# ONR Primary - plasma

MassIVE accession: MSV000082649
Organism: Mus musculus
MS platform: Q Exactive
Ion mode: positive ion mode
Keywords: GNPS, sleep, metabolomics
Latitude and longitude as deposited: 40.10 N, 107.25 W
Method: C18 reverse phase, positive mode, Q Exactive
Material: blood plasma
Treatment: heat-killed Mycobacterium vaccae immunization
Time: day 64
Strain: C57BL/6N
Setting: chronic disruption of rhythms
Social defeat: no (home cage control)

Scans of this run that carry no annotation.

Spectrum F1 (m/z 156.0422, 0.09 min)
strong (>30%): 72.9375 113.9637 156.0422
medium (5-30%): 74.0967 90.9478 114.9651 115.9642 130.0628 131.9736 132.9586

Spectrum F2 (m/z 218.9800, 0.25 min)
strong (>30%): 82.9450 159.0506 177.0610
medium (5-30%): 62.9821 86.9930 90.9768 98.9754 116.9861 134.9961
weak (<5%): 158.9962

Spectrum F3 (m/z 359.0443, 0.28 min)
strong (>30%): 269.0484 359.0439
medium (5-30%): 62.9821 132.0031 199.9906 204.0244 255.0325 257.0485 287.0590 301.0384

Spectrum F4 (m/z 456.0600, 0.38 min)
strong (>30%): 243.0651 287.0544 331.0447
medium (5-30%): 225.0549 269.0425 305.0652
weak (<5%): 56.9654 106.9014 199.0742 201.0538

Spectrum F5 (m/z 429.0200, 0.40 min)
strong (>30%): 287.0550 331.0448
medium (5-30%): 136.0618 225.0547 243.0653 269.0448 305.0656
weak (<5%): 56.9653 199.0753 261.0753

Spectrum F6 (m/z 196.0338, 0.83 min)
strong (>30%): 159.0684 196.0335
medium (5-30%): 158.0614 164.0709
weak (<5%): 182.9408

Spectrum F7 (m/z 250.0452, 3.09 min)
strong (>30%): 232.1700 250.0451
medium (5-30%): 148.8423 160.0442 200.1281

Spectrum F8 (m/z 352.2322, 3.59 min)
strong (>30%): 292.1992 352.2323
medium (5-30%): 87.9859 91.9116 199.9413 249.1934
weak (<5%): 51.0016 56.0534

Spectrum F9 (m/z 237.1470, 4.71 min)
strong (>30%): 178.1229
medium (5-30%): 237.1478
weak (<5%): 55.0965 56.2707 91.1485 97.8240 122.9841 183.6092 188.6603 189.4314

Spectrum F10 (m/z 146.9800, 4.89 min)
strong (>30%): 123.9645
medium (5-30%): 64.9278 105.9539 124.0151
weak (<5%): 91.0546 104.9076 123.1379

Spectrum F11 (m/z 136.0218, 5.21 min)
strong (>30%): 136.0217
weak (<5%): 70.9420

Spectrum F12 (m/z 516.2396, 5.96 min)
strong (>30%): 473.1984
medium (5-30%): 87.8613 154.9414 172.9526 204.0839 210.9678 218.1481 228.9791 455.1888 474.2015

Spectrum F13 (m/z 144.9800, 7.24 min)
strong (>30%): 121.9662
medium (5-30%): 62.9295 103.9556
weak (<5%): 144.9821

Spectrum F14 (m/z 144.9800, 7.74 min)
strong (>30%): 121.9662
medium (5-30%): 62.9295 103.9556
weak (<5%): 144.9821

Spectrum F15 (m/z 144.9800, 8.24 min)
strong (>30%): 121.9662
medium (5-30%): 62.9295 103.9556
weak (<5%): 144.9821

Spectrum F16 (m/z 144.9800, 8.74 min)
strong (>30%): 121.9661
medium (5-30%): 62.9294 103.9556
weak (<5%): 144.9821

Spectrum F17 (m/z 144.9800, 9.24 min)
strong (>30%): 121.9662
medium (5-30%): 62.9295 103.9556
weak (<5%): 144.9823

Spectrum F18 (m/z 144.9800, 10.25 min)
strong (>30%): 121.9662
medium (5-30%): 62.9295 103.9557 120.9650

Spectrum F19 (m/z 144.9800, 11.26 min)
strong (>30%): 121.9662
medium (5-30%): 62.9295 103.9554
weak (<5%): 144.9816

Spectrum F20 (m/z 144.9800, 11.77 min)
strong (>30%): 121.9660
medium (5-30%): 62.9294 103.9555
weak (<5%): 144.9820

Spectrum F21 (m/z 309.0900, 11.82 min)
strong (>30%): 268.0618
medium (5-30%): 90.9766 227.0354 229.0145 309.0872
weak (<5%): 121.9656 144.9813 200.2299 228.0188 269.0642

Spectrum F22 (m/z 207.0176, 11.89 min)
strong (>30%): 115.9641 133.9746
medium (5-30%): 116.9721 165.1135 165.9909 184.0014
weak (<5%): 83.0606 124.0870 148.0868 156.9906

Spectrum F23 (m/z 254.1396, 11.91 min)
strong (>30%): 208.8830 231.9003 254.1405
medium (5-30%): 78.0609 109.9357 113.9637 148.0873 172.0862 213.1140 220.8837
